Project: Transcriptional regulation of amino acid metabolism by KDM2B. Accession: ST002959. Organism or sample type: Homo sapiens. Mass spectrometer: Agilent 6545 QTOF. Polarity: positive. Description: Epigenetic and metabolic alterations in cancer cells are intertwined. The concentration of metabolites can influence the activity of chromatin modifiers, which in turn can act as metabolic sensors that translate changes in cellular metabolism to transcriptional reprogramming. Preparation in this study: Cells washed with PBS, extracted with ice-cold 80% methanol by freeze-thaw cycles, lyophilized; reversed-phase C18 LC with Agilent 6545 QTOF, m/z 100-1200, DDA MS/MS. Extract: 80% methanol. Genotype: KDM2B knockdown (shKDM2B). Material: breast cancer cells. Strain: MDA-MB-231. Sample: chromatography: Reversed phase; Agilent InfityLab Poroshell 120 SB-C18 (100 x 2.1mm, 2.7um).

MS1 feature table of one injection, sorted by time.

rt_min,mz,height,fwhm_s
13.49,237.0787,1.5e5,23
13.50,258.1695,4.5e5,5
13.51,463.2948,4.9e5,6
13.51,277.1789,2.4e5,6
13.52,235.1321,3.0e5,3
13.52,425.2683,1.4e5,5
13.53,232.1900,2.8e5,16
13.53,310.2007,2.5e5,6
13.53,151.1479,1.8e5,11
13.55,286.2007,2.0e5,8
13.56,217.1219,1.3e6,8
13.56,219.1372,8.5e5,6
13.56,236.1637,7.2e5,4
13.56,268.1533,2.3e5,6
13.56,264.1951,2.2e5,6
13.56,262.1794,1.9e5,5
13.57,426.2760,6.0e5,4
13.58,183.1377,1.1e6,5
13.58,251.1269,7.3e5,4
13.58,487.2071,6.1e5,6
13.58,504.2331,5.5e5,6
13.58,137.1321,3.0e5,12
13.58,532.2647,2.5e5,6
13.58,215.1638,2.2e5,13
13.58,851.5447,1.6e5,4
13.59,204.1415,1.5e5,5
13.61,255.2425,1.5e6,11
13.62,300.3256,1.0e6,5
13.63,242.2302,1.7e5,4
13.63,227.1272,1.6e5,4
13.64,792.4946,9.5e5,4
13.64,528.6668,7.8e5,4
13.64,255.1220,3.4e5,4
13.64,354.2266,3.2e5,4
13.64,293.1736,2.9e5,6
13.64,209.1167,2.8e5,4
13.64,328.2110,2.6e5,7
13.64,235.1685,2.3e5,23
13.64,181.1583,2.1e5,4
13.64,127.0726,1.9e5,4
13.64,398.2527,1.7e5,4
13.65,785.4897,9.2e5,4
13.65,285.2056,4.8e5,6
13.65,267.1947,4.2e5,6
13.65,821.5344,4.2e5,4
13.65,333.1660,2.4e5,4
13.65,234.2057,1.9e5,4
13.65,223.1687,1.6e5,44
13.66,302.2316,4.1e5,7
13.66,237.1114,3.1e5,7
13.66,294.2265,2.6e5,5
13.66,523.9945,2.3e5,5
13.66,161.0956,1.6e5,11
13.66,225.1478,1.4e5,25
13.68,239.1272,2.3e5,3
13.68,286.2731,2.2e5,7
13.71,207.1375,7.8e5,5
13.71,246.1519,5.2e5,7
13.71,193.1219,4.5e5,5
13.71,288.1949,2.3e5,8
13.71,224.1641,1.8e5,4
13.72,166.9845,3.8e5,23
13.72,239.1999,3.2e5,6
13.72,283.2626,1.9e5,58
13.74,228.2679,4.8e5,3
13.74,349.1058,2.8e5,4
13.74,770.4820,2.7e5,6
13.74,513.9921,1.9e5,4
13.75,240.1953,5.0e5,4
13.75,303.2633,3.2e5,4
13.77,432.2375,3.0e5,5
13.77,415.2105,2.7e5,5
13.77,460.2681,2.6e5,5
13.78,245.1740,3.1e5,3
13.78,231.1584,2.5e5,6
13.78,127.0387,1.8e5,8
13.79,318.2797,3.9e5,4
13.79,342.1900,2.2e5,6
13.79,248.1852,1.5e5,8
13.81,340.2470,5.5e5,4
13.81,246.1479,4.9e5,4
13.81,279.1581,1.7e5,76
13.81,387.1219,1.6e5,4
13.81,286.2008,1.5e5,13
13.82,317.1946,1.1e6,4
13.82,312.2160,1.0e6,5
13.82,201.1266,7.0e5,4
13.82,925.5837,5.9e5,4
13.82,362.2533,4.0e5,5
13.82,135.0802,3.2e5,11
13.82,331.2104,2.6e5,4
13.82,127.0727,1.8e5,6
13.83,233.1743,2.2e5,5
13.84,197.1529,3.6e5,27
13.84,245.1933,1.8e5,15
13.84,250.2007,1.4e5,5
13.85,209.1532,3.1e5,6
13.85,97.0650,2.6e5,402
13.85,153.1270,2.4e5,8
13.86,272.2578,6.0e5,5
13.86,534.3435,2.2e5,5
13.88,284.1850,5.5e5,5
13.88,193.1218,4.6e5,5
13.88,249.1477,3.7e5,4
13.89,237.1478,1.7e5,11
13.90,254.1740,1.4e6,4
13.90,523.9941,1.1e6,4
13.90,225.0901,7.1e5,4
13.90,107.0492,4.0e5,6
13.90,352.0801,3.7e5,5
13.90,537.2178,2.7e5,6
13.90,520.1923,2.4e5,5
13.90,205.1215,2.3e5,6
13.90,443.1114,1.9e5,5
13.90,310.2005,1.7e5,7
13.90,309.1685,1.5e5,5
13.91,282.1693,6.9e5,4
13.91,242.2108,2.7e5,4
13.92,214.2523,1.5e6,5
13.94,243.1946,4.3e5,6
13.94,229.1792,3.8e5,8
13.94,478.2057,3.5e5,5
13.94,134.9961,3.1e5,6
13.94,346.1273,1.6e5,3
13.95,201.1267,4.8e5,4
13.95,227.1997,2.0e5,10
13.95,127.0724,1.8e5,6
13.96,260.1848,8.7e5,5
13.96,288.2888,6.3e5,11
13.96,151.1477,2.7e5,4
13.96,359.3253,1.5e5,4
13.97,235.1319,4.3e5,4
13.97,287.2683,2.5e5,4
13.97,161.0592,2.2e5,5
13.98,338.1585,3.1e5,4
13.99,163.1325,2.0e5,67
13.99,215.1638,1.9e5,3
14.01,289.2365,2.1e5,5
14.01,271.2258,2.1e5,5
14.01,240.1952,1.6e5,5
14.01,314.1955,1.6e5,5
14.03,277.2000,1.3e6,4
14.03,181.0378,7.3e5,193
14.03,322.2576,6.4e5,4
14.03,280.1872,3.4e5,5
14.03,316.2472,2.2e5,8
14.03,299.1825,1.6e5,5
14.04,135.0802,2.9e5,6
14.04,347.2682,2.6e5,4
14.04,318.2267,2.1e5,10
14.05,200.2369,1.5e6,4
14.05,285.2891,9.0e5,4
14.08,298.2731,2.5e5,4
14.11,315.1219,1.0e6,4
14.11,360.1797,7.0e5,4
14.11,350.2795,1.9e5,4
14.12,186.2210,4.8e5,4
14.12,153.0907,1.5e5,39
14.12,183.1737,1.5e5,6
14.13,259.1896,8.9e5,4
14.13,227.1633,2.1e5,4
14.13,127.0726,2.0e5,4
14.15,245.1741,8.8e5,4
14.15,294.2053,7.4e5,4
14.15,301.2843,6.8e5,5
14.15,221.1166,6.7e5,4
14.15,129.1272,5.3e5,5
14.15,277.1792,4.3e5,5
14.15,267.1561,2.9e5,4
14.15,322.2370,2.6e5,4
14.15,253.1791,2.5e5,8
14.15,450.2680,1.9e5,8
14.16,288.2890,1.4e6,4
14.16,533.3237,5.6e5,5
14.16,411.1222,1.4e5,5
14.18,426.1322,9.0e5,5
14.18,203.1421,2.1e5,4
14.19,270.3148,8.8e5,3
14.19,265.1791,6.9e5,4
14.19,191.1420,3.9e5,5
14.19,357.3103,2.8e5,4
14.20,280.1872,2.4e5,5
14.20,130.9873,1.5e5,14
14.20,93.0549,1.4e5,230
14.22,226.1798,1.4e6,5
14.22,251.1269,1.4e6,5
14.22,209.1532,4.2e5,6
14.22,346.3093,4.1e5,5
14.22,217.1791,4.0e5,8
14.22,296.1846,2.4e5,5
14.22,289.2476,1.6e5,4
14.23,199.1689,1.0e6,3
14.23,111.1169,4.9e5,8
14.23,177.0540,3.4e5,5
14.23,127.0387,1.8e5,18
14.23,198.1849,1.6e5,7
14.24,256.2629,2.6e5,4
14.25,490.2790,5.3e5,4
14.25,488.3005,4.5e5,4
14.25,486.2646,2.2e5,4
14.25,502.2792,1.9e5,4
14.25,458.2332,1.4e5,4
14.26,304.1668,3.5e5,5
14.26,252.1711,3.3e5,5
14.26,318.2994,2.0e5,4
14.26,310.2002,1.5e5,8
14.27,287.1399,5.7e5,6
14.27,219.1735,1.8e5,51
14.29,246.2058,1.8e5,18
14.31,220.1455,2.0e5,5
14.33,309.0912,1.7e5,4
14.33,256.2261,1.5e5,6
14.34,288.1949,2.0e5,9
14.34,289.2474,1.5e5,11
14.37,285.2054,2.5e5,8
14.37,267.1946,2.4e5,6
14.38,322.1643,2.9e5,5
14.38,237.1841,2.0e5,13
14.38,111.0805,1.7e5,29
14.40,359.2414,2.2e5,4
14.41,302.2316,2.4e5,8
14.41,321.1111,1.6e5,5
14.43,392.2533,4.3e5,4
14.43,409.2806,3.9e5,4
14.43,426.3199,2.3e5,5
14.43,437.3108,1.6e5,4
14.44,260.1849,4.6e5,8
14.44,338.2321,3.4e5,5
14.45,287.2206,3.0e5,11
14.45,229.1430,2.5e5,4
14.45,114.0913,2.5e5,19
14.46,213.1841,2.8e5,32
14.47,318.2266,1.8e5,25
14.48,225.1955,8.9e5,26
14.48,202.1797,2.4e5,4
14.48,302.1955,1.9e5,5
14.48,130.9873,1.7e5,5
14.50,185.1529,4.9e5,6
14.50,317.2791,3.3e5,4
14.50,167.1426,2.4e5,4
14.51,254.2104,6.5e5,4
14.51,311.2322,1.6e5,4
14.52,231.1372,2.1e5,4
14.52,506.2017,1.8e5,4
14.53,370.2572,2.7e5,6
14.53,331.1162,2.1e5,4
14.53,181.1583,1.4e5,33
14.54,325.2001,1.5e6,4
14.55,233.1528,2.0e5,8
14.55,250.1794,1.5e5,6
14.57,437.0308,2.4e5,4
14.57,350.0775,2.1e5,5
14.57,227.1997,1.7e5,22
14.57,131.0101,1.6e5,6
14.58,220.2053,5.2e5,4
14.58,183.1737,1.8e5,20
14.58,191.1789,1.6e5,4
14.59,478.2639,4.0e5,5
14.59,153.1270,2.0e5,5
14.59,302.2678,1.5e5,10
14.60,310.1997,1.1e6,4
14.60,271.2258,4.3e5,11
14.60,338.2316,1.6e5,4
14.61,259.1896,3.2e5,5
14.61,282.2054,3.1e5,4
14.61,104.0754,2.9e5,6
14.61,245.1741,2.7e5,5
14.61,443.1117,2.7e5,5
14.61,265.1787,2.4e5,6
14.62,286.2364,1.6e5,8
14.62,209.1530,1.5e5,6
14.64,375.3002,3.0e5,4
14.64,154.0495,1.5e5,5
14.65,261.1793,2.5e5,4
14.65,227.2109,1.8e5,6
14.66,210.1846,1.7e5,6
14.66,221.1529,1.7e5,9
14.67,239.2108,2.6e5,7
14.67,296.2194,2.1e5,6
14.67,315.2520,2.0e5,15
14.67,347.3262,1.5e5,5
14.68,336.1036,3.2e5,4
14.68,256.2262,2.9e5,6
14.68,326.2313,1.6e5,5
14.68,319.0774,1.4e5,5
14.69,233.1889,1.1e6,5
14.69,442.2789,6.3e5,4
14.69,309.2047,4.5e5,5
14.69,399.1201,2.8e5,3
14.71,430.8877,7.6e5,4
14.71,447.9142,5.8e5,5
14.71,449.9102,5.2e5,4
14.71,355.1485,4.9e5,4
14.71,428.8905,4.2e5,4
14.71,445.9160,3.3e5,4
14.71,434.8810,2.5e5,4
14.71,451.9080,2.2e5,4
14.71,475.9446,1.5e5,4
14.73,257.2102,1.0e6,6
14.73,243.1945,9.0e5,6
14.73,219.1950,3.8e5,5
14.73,236.2214,3.6e5,4
14.73,279.2312,1.7e5,15
14.73,107.0703,1.6e5,4
14.73,332.2780,1.5e5,26
14.74,260.2212,3.9e5,15
14.74,311.2322,3.9e5,5
14.74,191.1786,2.0e5,6
14.74,209.1892,1.6e5,3
14.74,255.1945,1.6e5,48
14.75,153.1271,1.9e5,7
14.75,306.1616,1.7e5,6
14.78,197.1896,1.7e5,10
14.79,271.1316,1.0e6,4
14.79,294.2052,7.9e5,4
14.79,262.2007,5.6e5,6
14.79,285.2051,3.8e5,7
14.79,299.2207,3.2e5,6
14.79,289.0848,2.7e5,5
14.79,302.2316,2.7e5,6
14.79,322.2370,1.8e5,4
14.79,127.0387,1.7e5,22
14.79,111.1168,1.6e5,4
14.80,114.0912,2.3e5,8
14.81,211.1688,5.8e5,8
14.81,376.2688,4.7e5,8
14.81,310.2001,3.3e5,5
14.82,267.1947,4.1e5,8
14.82,359.2415,2.7e5,8
14.84,236.0734,4.5e5,91
14.84,320.2425,2.3e5,11
14.85,272.2572,4.2e5,5
14.85,335.1952,3.6e5,4
14.85,352.2223,3.3e5,4
14.85,142.1588,1.7e5,6
14.85,205.1577,1.5e5,4
14.85,270.2782,1.4e5,4
14.85,380.2530,1.4e5,4
14.86,287.2206,4.9e5,5
14.86,276.2164,4.3e5,5
14.86,259.1896,2.3e5,6
14.86,273.2054,2.3e5,5
14.87,483.1428,1.1e6,6
14.87,262.2369,2.2e5,3
14.87,324.2156,1.5e5,4
14.88,269.2581,4.5e5,9
14.88,322.2000,2.0e5,4
14.89,297.2412,3.3e5,18
14.93,291.1949,3.3e5,4
14.93,114.0913,2.6e5,23
14.93,302.1380,1.9e5,3
14.94,349.1058,1.4e6,4
14.94,253.2153,1.7e5,21
14.95,354.2836,5.4e5,4
14.96,421.1270,3.0e5,5
14.96,272.2211,2.0e5,8
14.99,240.2313,3.2e5,4
15.00,161.0957,1.4e6,4
15.00,203.1059,9.9e5,4
15.00,294.2053,8.6e5,4
15.00,221.1167,7.6e5,5
15.00,293.1738,3.4e5,5
15.00,322.2370,3.3e5,4
15.00,238.1432,2.3e5,4
15.01,239.2109,1.1e6,9
15.01,310.1999,2.0e5,6
15.02,344.1042,1.2e6,4
15.02,372.1345,1.1e6,4
15.02,269.2101,3.7e5,6
15.02,400.1666,2.6e5,4
15.02,358.2942,1.6e5,22
15.03,302.3040,9.9e5,5
15.03,313.2365,4.0e5,22
15.03,283.2736,3.5e5,3
15.03,332.2781,1.5e5,3
15.06,166.9845,6.6e5,65
15.06,270.2418,4.9e5,5
15.07,322.2001,4.2e5,7
15.07,404.2637,4.1e5,5
15.07,350.2314,1.6e5,7
15.08,305.1734,7.1e5,7
15.09,234.1613,9.0e5,4
15.09,274.2365,2.5e5,3
15.09,329.1520,2.3e5,4
15.09,114.0549,2.3e5,7
15.09,127.0724,1.7e5,22
15.10,301.1768,9.8e5,5
15.10,365.1401,5.4e5,4
15.10,379.1184,4.2e5,4
15.10,620.3625,3.9e5,5
15.10,310.2361,2.8e5,4
15.10,363.1464,2.6e5,3
15.10,336.1036,2.4e5,5
15.10,366.2625,1.6e5,4
15.11,307.2467,2.9e5,4
15.11,399.1292,1.5e5,38
15.13,485.1224,2.0e5,5
15.13,281.2468,1.6e5,31
15.14,343.1528,1.6e5,5
15.14,197.1894,1.4e5,3
